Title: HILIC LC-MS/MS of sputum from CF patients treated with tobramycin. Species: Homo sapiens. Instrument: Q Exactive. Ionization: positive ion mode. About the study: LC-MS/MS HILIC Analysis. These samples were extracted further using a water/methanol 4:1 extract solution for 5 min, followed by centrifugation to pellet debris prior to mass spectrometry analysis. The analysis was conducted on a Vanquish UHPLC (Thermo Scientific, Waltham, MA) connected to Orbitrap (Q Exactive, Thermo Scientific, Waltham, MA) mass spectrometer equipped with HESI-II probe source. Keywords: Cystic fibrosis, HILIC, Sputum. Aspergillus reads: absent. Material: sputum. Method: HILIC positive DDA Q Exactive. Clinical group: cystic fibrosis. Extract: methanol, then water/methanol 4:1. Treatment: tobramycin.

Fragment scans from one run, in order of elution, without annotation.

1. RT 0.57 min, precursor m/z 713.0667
Ion m/z,abundance
88.064,11.1
90.060,4.4
177.043,84.6
179.041,98.3
181.038,22.1
230.046,4.7
232.043,9.5
234.041,3.7
283.049,39.0
285.046,100.0
286.045,3.5
287.043,60.0
289.041,7.5
336.053,16.4
338.050,53.2
339.048,3.6
340.047,45.1
342.045,9.8

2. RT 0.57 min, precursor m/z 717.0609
Ion m/z,abundance
88.064,7.6
90.061,7.8
177.043,39.4
179.041,100.0
181.037,56.2
183.034,6.2
196.067,3.0
232.043,5.7
234.040,6.7
283.049,11.8
285.046,54.0
287.044,89.8
289.041,45.5
291.038,5.4
338.050,19.6
340.047,46.1
342.045,39.1
344.041,9.1

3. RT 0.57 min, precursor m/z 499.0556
Ion m/z,abundance
81.895,3.9
88.064,23.0
90.061,4.0
105.855,4.5
177.043,79.7
179.041,100.0
181.038,10.4
285.048,8.3
287.044,8.6
329.933,4.9
340.048,7.2
351.806,4.5
377.924,5.4
447.344,7.0

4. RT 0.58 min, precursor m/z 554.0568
Ion m/z,abundance
88.064,6.9
90.061,3.9
149.961,3.6
177.043,40.7
179.041,100.0
181.038,44.2
283.050,12.9
285.046,56.9
287.043,49.2
289.041,19.9
291.038,4.6
336.053,5.0
338.049,25.6
340.048,38.5
342.045,18.4
401.442,3.2

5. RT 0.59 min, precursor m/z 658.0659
Ion m/z,abundance
88.064,12.4
90.061,3.3
105.090,3.7
171.051,2.8
177.043,100.0
179.040,71.2
181.037,5.4
246.047,3.4
283.049,42.9
285.046,76.6
287.044,22.9
336.052,13.1
338.050,47.0
340.047,20.6
415.704,3.5

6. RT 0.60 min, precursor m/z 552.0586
Ion m/z,abundance
88.064,13.3
90.061,5.3
177.044,100.0
179.040,89.8
181.036,22.7
230.047,4.5
232.044,3.7
283.050,46.0
285.046,83.1
287.044,43.7
289.040,11.2
336.053,22.4
338.049,57.1
340.048,33.9
342.044,14.2
344.988,2.7
391.055,8.7
393.050,5.0

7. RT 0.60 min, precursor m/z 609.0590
Ion m/z,abundance
82.062,4.0
88.064,6.1
90.061,7.3
177.043,38.4
179.041,100.0
181.037,52.4
232.044,4.9
234.040,6.1
285.046,35.5
287.044,69.1
289.041,33.7
338.049,9.9
340.047,52.6
342.043,34.0
344.042,7.6
344.960,4.8
355.071,5.6
499.060,4.8

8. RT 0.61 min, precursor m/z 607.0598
Ion m/z,abundance
88.063,12.8
90.061,10.0
177.044,65.2
179.040,100.0
181.038,40.7
232.045,5.1
283.049,32.3
285.046,90.7
287.044,71.3
289.041,26.1
336.052,11.3
338.051,44.5
340.047,59.0
342.044,26.0
391.052,4.4
393.052,11.3
446.054,3.9
448.050,3.7

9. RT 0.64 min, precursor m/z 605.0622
Ion m/z,abundance
88.064,13.1
90.060,5.4
177.043,100.0
179.040,67.9
181.038,21.6
192.076,4.4
232.044,6.0
283.049,36.1
285.046,72.7
287.044,32.1
289.041,5.1
336.053,23.0
338.050,55.5
340.048,36.7
342.043,5.4
391.054,5.6
444.058,5.5
567.320,4.5

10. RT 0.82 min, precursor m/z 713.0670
Ion m/z,abundance
88.063,10.0
90.061,3.8
177.043,80.9
179.040,93.7
181.037,16.5
194.070,3.0
196.067,4.1
230.046,3.7
232.043,8.6
234.040,3.3
283.049,37.0
285.046,100.0
287.043,50.0
289.040,6.3
336.053,12.8
338.050,49.8
340.047,38.8
342.044,6.3

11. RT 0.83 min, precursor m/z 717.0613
Ion m/z,abundance
88.063,8.9
90.061,9.4
177.043,41.6
179.040,100.0
181.038,54.4
183.035,8.0
232.043,5.0
234.040,7.7
283.050,10.9
285.046,59.9
287.044,99.0
288.042,3.0
289.040,49.0
291.038,5.9
338.050,21.4
340.048,53.9
342.044,41.2
344.042,10.1

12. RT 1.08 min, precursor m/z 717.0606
Ion m/z,abundance
88.063,12.9
90.061,7.2
177.044,40.5
179.041,94.1
181.037,50.5
183.035,7.2
232.044,6.3
234.041,5.9
283.049,11.3
285.046,55.9
287.043,100.0
289.040,43.1
290.002,2.9
291.037,7.0
338.048,20.1
340.047,47.5
342.044,41.1
344.041,10.6

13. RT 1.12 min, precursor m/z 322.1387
Ion m/z,abundance
153.041,13.0
164.082,7.1
206.092,100.0
207.096,16.7

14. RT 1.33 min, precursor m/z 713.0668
Ion m/z,abundance
88.064,11.9
90.061,5.7
177.043,83.4
179.040,100.0
181.038,22.4
230.047,3.7
232.044,7.9
234.041,3.1
283.049,37.1
285.046,97.5
286.046,3.4
287.043,56.2
288.041,2.5
289.041,8.2
336.053,12.3
338.050,47.9
340.047,44.2
342.044,9.0

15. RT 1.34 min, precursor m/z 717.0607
Ion m/z,abundance
88.064,10.3
90.061,9.4
93.019,3.2
177.043,40.9
179.041,100.0
181.038,59.0
183.035,8.8
232.043,6.5
234.040,8.0
283.050,10.2
285.046,62.5
287.043,93.6
289.040,47.7
291.037,4.9
338.050,21.7
340.047,54.3
342.044,44.0
344.041,12.0

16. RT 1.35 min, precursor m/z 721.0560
Ion m/z,abundance
88.064,7.7
90.061,5.3
93.019,6.0
177.044,6.4
179.040,71.5
180.039,5.7
181.037,76.4
183.035,23.0
285.046,10.0
287.043,66.7
289.040,100.0
290.002,6.8
291.036,36.0
340.047,22.6
342.045,49.3
344.043,43.9
363.841,5.1
447.340,6.2

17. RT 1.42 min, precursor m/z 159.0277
Ion m/z,abundance
77.900,3.0
86.097,3.1
87.100,3.5
100.076,3.9
101.118,3.0
105.951,3.5
113.115,4.0
114.037,3.8
114.091,6.1
118.086,4.9
119.035,100.0
132.081,4.9
137.046,12.0
151.894,2.9
159.028,67.4

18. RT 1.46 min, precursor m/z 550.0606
Ion m/z,abundance
119.086,78.4
135.080,21.3
137.046,16.7
177.044,100.0
179.041,44.8
283.050,30.4
285.045,29.4
316.875,13.7
333.991,13.2
338.050,18.1
353.104,13.1

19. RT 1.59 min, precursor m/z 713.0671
Ion m/z,abundance
88.064,9.8
90.061,4.2
177.044,86.7
179.041,100.0
181.038,22.7
196.067,3.6
230.047,5.0
232.044,8.1
234.042,3.0
283.049,41.2
285.047,99.8
286.046,3.6
287.044,59.0
289.041,6.9
336.053,14.9
338.050,53.4
340.047,40.0
342.046,6.9

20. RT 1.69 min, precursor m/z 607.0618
Ion m/z,abundance
88.064,13.0
115.901,8.4
177.043,73.6
179.040,100.0
181.038,38.8
283.050,31.4
285.046,67.2
287.043,56.7
289.041,9.4
338.050,30.6
340.047,65.7
342.047,7.8
391.055,8.6
393.050,7.9

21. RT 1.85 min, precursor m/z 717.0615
Ion m/z,abundance
88.064,8.5
90.061,7.6
177.044,42.9
179.041,100.0
181.038,57.7
183.035,6.2
196.067,2.8
232.044,6.5
234.041,6.0
283.049,9.5
285.047,59.2
287.044,86.1
289.041,48.2
291.036,6.5
338.050,18.9
340.048,48.7
342.044,39.6
344.042,9.9

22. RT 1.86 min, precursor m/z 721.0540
Ion m/z,abundance
88.064,8.9
90.061,9.3
177.044,16.0
179.041,82.4
181.038,95.5
183.035,19.2
234.041,6.0
285.047,20.5
287.043,78.1
289.040,100.0
291.037,30.6
306.264,4.5
323.157,4.4
324.740,4.3
340.046,28.3
342.045,42.3
344.042,36.2
664.104,4.5

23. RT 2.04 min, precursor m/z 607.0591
Ion m/z,abundance
88.064,12.6
137.047,7.9
177.044,93.8
179.040,100.0
181.038,48.1
206.979,5.8
283.048,21.9
285.047,82.9
287.044,93.8
289.040,11.8
336.052,9.3
338.050,39.6
340.047,76.5
342.045,24.0
446.052,7.5
460.511,6.7
498.437,7.2

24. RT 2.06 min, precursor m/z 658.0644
Ion m/z,abundance
88.064,14.3
97.096,6.1
106.057,6.5
137.046,5.9
177.043,100.0
179.041,94.9
181.038,7.3
200.033,6.0
227.200,6.2
256.187,6.6
283.049,54.5
285.046,93.7
287.044,30.5
336.052,10.9
338.049,52.3
340.046,8.8

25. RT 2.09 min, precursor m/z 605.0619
Ion m/z,abundance
88.064,11.0
90.061,4.8
177.044,100.0
177.127,7.5
179.041,92.3
181.038,8.0
207.102,5.9
224.902,5.3
283.049,51.9
285.047,78.7
287.044,26.4
336.053,23.7
338.050,59.5
340.045,38.3
393.047,8.4
451.506,4.8
467.408,5.5
514.329,5.4

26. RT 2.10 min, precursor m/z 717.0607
Ion m/z,abundance
88.064,9.4
90.061,7.6
177.043,41.9
179.041,100.0
181.037,58.6
183.035,7.0
232.044,5.5
234.040,8.1
283.049,8.8
285.047,57.3
287.043,96.1
288.041,3.6
289.040,49.4
291.037,6.7
338.050,18.5
340.047,46.0
342.044,37.1
344.041,9.0

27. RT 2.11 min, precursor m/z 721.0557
Ion m/z,abundance
88.063,5.8
90.061,8.9
177.044,9.6
179.040,83.4
181.038,93.0
183.035,26.2
190.962,4.6
234.040,9.4
236.037,6.7
285.047,22.0
287.043,88.7
289.040,100.0
291.037,44.8
340.047,19.7
342.045,42.6
344.041,29.4
346.040,5.2
490.084,4.5

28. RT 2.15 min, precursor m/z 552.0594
Ion m/z,abundance
88.064,8.6
137.046,6.1
156.892,5.4
177.044,72.0
179.040,100.0
181.037,9.4
256.943,5.9
283.050,24.3
285.046,64.7
287.043,36.8
336.053,12.2
338.050,35.3
339.105,5.9
340.047,27.1
412.450,5.5
462.855,7.2

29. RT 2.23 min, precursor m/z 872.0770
Ion m/z,abundance
177.043,60.4
179.041,45.1
231.879,32.2
233.876,17.8
283.049,46.8
285.046,70.6
287.043,24.4
336.053,31.3
337.051,14.2
338.049,100.0
339.049,17.3
340.047,59.0
391.054,39.4
392.051,29.3
393.049,24.4
444.055,17.7
446.054,23.1
713.067,13.4

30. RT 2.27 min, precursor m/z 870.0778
Ion m/z,abundance
177.043,83.1
179.041,44.0
231.879,10.2
283.050,58.7
285.047,66.7
336.053,65.0
337.050,11.2
338.050,100.0
339.047,7.1
340.048,25.8
389.055,6.5
390.053,9.1
391.053,45.1
392.054,20.4
393.049,20.1
444.057,7.0
445.052,6.9
711.072,6.9

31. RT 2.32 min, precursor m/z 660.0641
Ion m/z,abundance
88.064,16.5
177.043,82.3
179.041,100.0
181.038,24.8
200.996,4.1
231.879,5.8
233.876,4.4
283.050,29.6
285.046,75.9
287.044,66.3
289.043,4.8
338.050,41.2
340.047,45.2
342.041,5.1
391.997,3.6
447.344,4.8
572.222,4.4
602.541,4.5

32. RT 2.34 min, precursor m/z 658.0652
Ion m/z,abundance
88.064,18.6
177.043,100.0
179.040,70.8
181.037,4.6
194.068,3.4
205.096,3.7
227.201,5.2
230.047,3.3
283.050,46.2
285.046,84.9
287.043,27.6
328.015,4.1
336.053,19.9
338.049,50.5
340.047,24.9
366.322,3.0
644.400,3.8

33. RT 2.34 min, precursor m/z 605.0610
Ion m/z,abundance
88.064,11.3
177.043,94.5
179.040,94.2
181.038,11.8
230.047,4.0
232.044,3.5
283.021,3.0
283.049,52.2
285.046,100.0
287.044,34.8
336.053,27.5
338.049,58.5
340.047,49.7
342.044,11.4
391.053,14.3
393.051,10.3
444.060,5.2
446.052,5.3

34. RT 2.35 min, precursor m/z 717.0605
Ion m/z,abundance
88.063,6.5
90.060,7.4
177.043,42.3
179.040,100.0
181.037,60.8
183.034,9.6
232.044,7.1
234.041,6.4
283.050,10.1
285.047,59.3
287.043,85.4
289.041,44.8
291.038,6.6
336.052,3.0
338.050,18.0
340.048,48.5
342.044,41.5
344.042,8.3

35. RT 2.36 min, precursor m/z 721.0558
Ion m/z,abundance
88.064,11.1
90.061,9.4
177.044,22.4
179.041,75.4
181.037,100.0
183.035,18.8
234.040,4.9
236.038,5.2
285.047,15.6
287.043,76.1
289.040,94.1
290.037,3.3
291.038,47.5
340.048,21.0
342.044,45.5
344.042,33.2
346.039,9.6
395.042,2.7

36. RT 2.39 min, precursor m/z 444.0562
Ion m/z,abundance
77.960,5.6
88.064,25.9
177.043,100.0
179.040,77.5
283.051,28.8
285.045,43.7
287.045,9.2
338.049,9.6
340.046,7.3

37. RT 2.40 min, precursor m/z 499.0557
Ion m/z,abundance
75.014,4.5
88.064,27.5
90.061,6.8
96.900,4.8
177.043,96.5
179.040,100.0
181.038,19.7
225.056,4.7
285.046,19.1
376.367,4.7
447.347,6.6

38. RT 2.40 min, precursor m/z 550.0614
Ion m/z,abundance
88.064,13.2
177.043,100.0
179.041,41.0
215.240,2.8
232.044,3.7
283.050,42.3
285.046,52.1
287.044,15.3
336.052,24.1
338.050,40.2
340.048,15.6
447.346,3.4

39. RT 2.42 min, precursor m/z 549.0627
Ion m/z,abundance
88.064,11.2
105.102,2.8
125.977,3.2
177.043,100.0
179.040,34.2
230.046,3.4
283.050,41.3
285.046,26.9
287.045,3.5
292.765,3.0
336.054,18.0
338.050,16.0
340.050,3.2
499.607,3.1

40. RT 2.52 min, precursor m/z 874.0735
Ion m/z,abundance
177.043,61.9
179.041,75.6
181.038,27.8
283.049,34.8
285.046,77.0
287.043,56.8
336.054,29.4
338.050,87.8
339.048,33.4
340.047,100.0
342.044,35.0
391.054,26.3
392.052,21.0
393.051,61.3
394.049,19.2
395.048,16.8
446.053,29.9
448.051,17.6

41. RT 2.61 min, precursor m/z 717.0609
Ion m/z,abundance
88.064,12.1
90.061,3.7
177.043,36.2
179.040,100.0
181.037,58.1
183.035,2.5
232.044,3.5
234.041,9.6
283.050,8.5
285.046,48.5
287.043,88.4
289.040,44.8
290.001,7.2
291.038,3.3
338.050,21.6
340.047,46.1
342.044,36.2
344.042,10.3

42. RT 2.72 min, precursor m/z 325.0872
Ion m/z,abundance
152.057,6.9
174.039,100.0
175.042,8.6
210.062,2.3
243.951,10.3
261.961,10.0

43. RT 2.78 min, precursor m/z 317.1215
Ion m/z,abundance
152.057,10.5
166.072,100.0
167.056,4.5
167.077,9.0
191.996,23.0
207.991,7.6
223.986,6.4
235.986,18.9

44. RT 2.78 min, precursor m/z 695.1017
Ion m/z,abundance
150.972,5.7
152.057,86.0
168.974,6.3
223.163,8.1
241.953,100.0
259.962,15.2
357.026,39.3
375.031,8.6
393.003,82.2
394.001,11.1

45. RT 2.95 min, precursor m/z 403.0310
Ion m/z,abundance
136.061,34.3
152.057,34.6
207.992,33.0
223.987,10.0
251.981,6.6
252.110,51.6
253.111,4.8
265.183,4.6
267.143,4.6
309.160,5.3
337.256,4.4
339.999,8.8
345.289,5.2
357.025,100.0
358.023,21.6
375.036,8.2

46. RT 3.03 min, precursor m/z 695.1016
Ion m/z,abundance
100.053,3.7
148.853,4.1
152.057,78.0
241.953,100.0
242.955,6.3
259.964,33.3
266.785,3.9
282.979,4.4
357.025,39.1
358.027,5.5
393.002,89.6
394.002,16.7
432.856,4.1
516.608,4.5

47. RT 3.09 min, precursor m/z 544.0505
Ion m/z,abundance
76.073,3.8
152.057,100.0
165.893,5.0
230.970,4.6
241.952,97.9
242.955,6.5
246.135,4.5
259.963,31.2
270.219,4.7
357.025,28.3
358.028,7.5
385.213,6.0
393.002,22.4
396.744,4.8
454.712,5.0
530.992,5.3

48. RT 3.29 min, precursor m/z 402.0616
Ion m/z,abundance
77.023,2.5
105.978,3.4
106.991,2.6
120.081,100.0
121.084,10.6
163.966,3.5
166.086,84.7
167.090,11.7
174.039,11.7
180.992,12.4
208.987,13.3
236.982,6.1
277.172,2.7
283.263,21.0
306.682,3.4

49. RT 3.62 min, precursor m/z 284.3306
Ion m/z,abundance
84.044,1.3
121.065,3.0
132.102,1.7
134.906,1.5
152.057,49.7
153.060,2.6
197.128,2.0
284.331,100.0

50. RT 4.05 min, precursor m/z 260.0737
Ion m/z,abundance
108.880,1.7
127.960,1.6
260.074,100.0

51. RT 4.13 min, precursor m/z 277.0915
Ion m/z,abundance
132.007,29.2
132.991,14.5
150.017,3.2
156.006,13.8
173.033,100.0
174.035,4.0
191.044,39.7
192.042,7.1
213.923,8.4
214.059,2.8
219.039,25.4

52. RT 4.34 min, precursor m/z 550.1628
Ion m/z,abundance
120.081,18.0
176.015,34.7
192.011,9.9
196.877,2.7
220.006,5.0
222.021,20.2
223.026,3.0
238.016,36.2
239.019,3.8
247.821,2.4
321.069,8.0
339.079,20.8
340.081,3.5
367.076,23.1
368.075,3.0
385.085,100.0
386.088,27.3
398.039,2.4

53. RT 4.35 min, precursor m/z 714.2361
Ion m/z,abundance
160.977,10.1
165.971,38.4
179.003,13.1
183.982,30.2
189.106,5.6
206.998,12.5
210.992,11.6
222.022,6.3
238.017,8.0
263.878,6.2
294.081,65.4
295.084,10.4
340.087,100.0
341.091,29.0
385.083,50.8
506.746,6.7
652.250,6.0
690.259,6.3

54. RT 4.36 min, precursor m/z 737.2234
Ion m/z,abundance
137.005,3.6
244.004,10.0
259.997,16.2
407.067,100.0
408.069,24.5
425.072,4.5
509.431,4.7
583.752,5.1

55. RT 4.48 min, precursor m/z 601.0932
Ion m/z,abundance
176.066,100.0
177.069,6.0
329.142,14.1
397.130,19.9
398.132,3.8

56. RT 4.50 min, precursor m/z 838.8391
Ion m/z,abundance
90.977,29.6
158.964,42.4
176.066,28.9
226.952,100.0
227.954,5.2
294.939,4.9
329.141,6.4
362.926,26.4
430.914,19.0
482.220,7.7

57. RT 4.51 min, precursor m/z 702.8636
Ion m/z,abundance
90.977,40.2
158.964,51.8
176.066,20.5
226.952,100.0
227.956,4.2
294.939,5.4
329.142,3.1
362.927,19.1
397.130,2.4
430.913,4.9
482.219,4.5

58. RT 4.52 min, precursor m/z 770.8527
Ion m/z,abundance
90.977,35.4
158.964,56.4
176.066,37.4
226.952,100.0
227.956,2.2
294.938,4.5
329.143,6.0
362.927,25.4
430.914,12.6
482.219,6.0

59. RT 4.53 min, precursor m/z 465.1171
Ion m/z,abundance
176.066,100.0
177.069,6.3
194.022,3.3
329.142,17.5
330.147,2.8
397.130,10.8
398.133,2.4

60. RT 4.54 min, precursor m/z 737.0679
Ion m/z,abundance
90.977,5.2
158.964,2.6
176.066,100.0
177.070,8.6
226.951,7.5
312.041,10.3
329.142,19.7
330.144,2.8
397.130,46.6
398.133,9.4

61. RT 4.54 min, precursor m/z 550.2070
Ion m/z,abundance
91.925,2.2
176.066,100.0
177.070,8.9
194.022,13.9
210.051,2.9
329.141,16.4
347.097,2.1
397.130,2.7
482.220,19.2
483.225,2.3

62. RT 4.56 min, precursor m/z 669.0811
Ion m/z,abundance
176.066,100.0
177.069,8.2
194.022,21.4
312.040,7.0
329.142,14.9
329.998,8.9
397.130,30.2
398.132,6.0

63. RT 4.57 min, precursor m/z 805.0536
Ion m/z,abundance
122.924,2.4
176.066,100.0
177.070,4.0
192.040,4.0
194.023,23.2
312.039,5.4
329.142,21.5
329.996,3.1
362.929,2.7
387.703,2.8
391.799,2.7
397.131,45.5
398.132,5.0
668.834,3.0
679.754,2.8

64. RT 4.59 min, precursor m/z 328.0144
Ion m/z,abundance
106.951,2.8
108.949,2.8
122.925,4.9
124.923,25.2
176.066,29.5
192.040,100.0
192.910,2.9
193.043,8.4

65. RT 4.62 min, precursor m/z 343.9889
Ion m/z,abundance
116.078,2.0
122.925,79.9
124.923,100.0
190.912,4.1
192.040,30.4
192.911,10.2
208.014,90.5
208.884,6.7
209.017,8.1
257.993,8.5
259.991,12.5

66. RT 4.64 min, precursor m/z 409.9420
Ion m/z,abundance
122.925,60.1
190.912,8.5
242.020,7.3
257.993,100.0
258.995,13.1
279.977,6.6
295.949,3.1

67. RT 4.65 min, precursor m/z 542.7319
Ion m/z,abundance
122.925,100.0
206.886,77.2
208.014,8.1
290.847,21.1

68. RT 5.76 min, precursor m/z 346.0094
Ion m/z,abundance
97.076,4.0
99.092,4.7
112.099,100.0
114.935,8.1
116.951,8.8
132.946,3.7
157.006,3.7
162.008,9.2
171.993,3.6
172.029,13.0
174.009,4.5
186.044,7.4
217.027,15.9
229.999,8.1
243.006,9.2
302.019,43.8
303.020,7.4
346.010,8.9

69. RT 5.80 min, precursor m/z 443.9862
Ion m/z,abundance
99.948,3.2
112.099,60.0
114.935,5.3
132.946,4.5
162.009,13.3
172.029,15.4
174.009,10.0
186.045,9.9
202.003,3.0
212.025,4.6
217.027,14.7
229.998,10.7
243.006,4.4
258.029,5.0
302.019,100.0
303.023,20.6
346.010,57.5
347.015,22.8

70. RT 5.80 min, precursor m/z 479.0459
Ion m/z,abundance
112.099,55.0
123.948,4.2
162.009,7.2
172.030,16.5
211.119,4.1
217.028,4.7
226.016,4.8
258.029,7.8
302.018,100.0
303.022,9.5
346.009,80.3
347.014,17.3
440.840,4.8
461.096,5.2

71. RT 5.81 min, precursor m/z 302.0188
Ion m/z,abundance
90.948,3.7
99.092,4.0
112.099,100.0
113.103,8.1
114.935,9.8
116.951,9.1
157.005,3.7
159.969,3.6
171.993,4.4
172.029,9.3
174.009,7.5
186.045,4.3
212.024,4.9
217.027,19.6
229.998,7.9
243.006,8.9
258.028,4.5
302.020,19.5

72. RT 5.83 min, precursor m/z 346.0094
Ion m/z,abundance
99.092,8.3
112.099,100.0
114.111,6.2
159.970,6.3
171.991,5.4
172.029,7.9
174.008,5.8
186.046,5.6
217.028,7.7
229.881,6.1
303.022,7.8
304.025,70.1
312.092,7.4

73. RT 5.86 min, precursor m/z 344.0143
Ion m/z,abundance
99.092,5.4
112.099,100.0
114.955,5.8
130.950,4.3
148.998,4.8
155.010,4.0
156.019,4.2
160.013,5.1
170.034,16.4
172.012,8.1
184.050,4.6
210.030,4.8
215.032,17.4
228.003,14.2
241.011,9.4
300.023,47.9
301.028,13.6
344.014,12.3

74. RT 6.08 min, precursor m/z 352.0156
Ion m/z,abundance
112.100,12.0
202.045,7.7
203.042,7.8
209.005,9.5
210.972,11.3
211.968,13.0
235.039,26.8
235.993,8.9
236.041,47.7
236.999,8.1
237.036,100.0
262.020,7.7
263.014,8.7
264.035,31.1
265.031,42.0
308.025,54.0
309.021,92.3
352.016,97.9

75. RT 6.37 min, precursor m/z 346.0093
Ion m/z,abundance
84.082,3.7
99.091,5.0
112.100,100.0
114.935,5.1
156.983,5.5
162.008,8.8
172.029,9.3
186.045,7.1
212.023,5.8
217.027,25.1
302.018,50.4
346.005,5.0

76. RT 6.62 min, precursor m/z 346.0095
Ion m/z,abundance
90.948,5.6
112.099,100.0
116.951,7.1
162.008,8.5
171.022,5.9
172.028,6.7
174.008,11.1
186.045,6.1
200.972,6.0
204.886,5.8
217.027,20.8
229.998,7.1
243.006,11.0
302.020,45.9
312.127,5.7
346.009,7.6
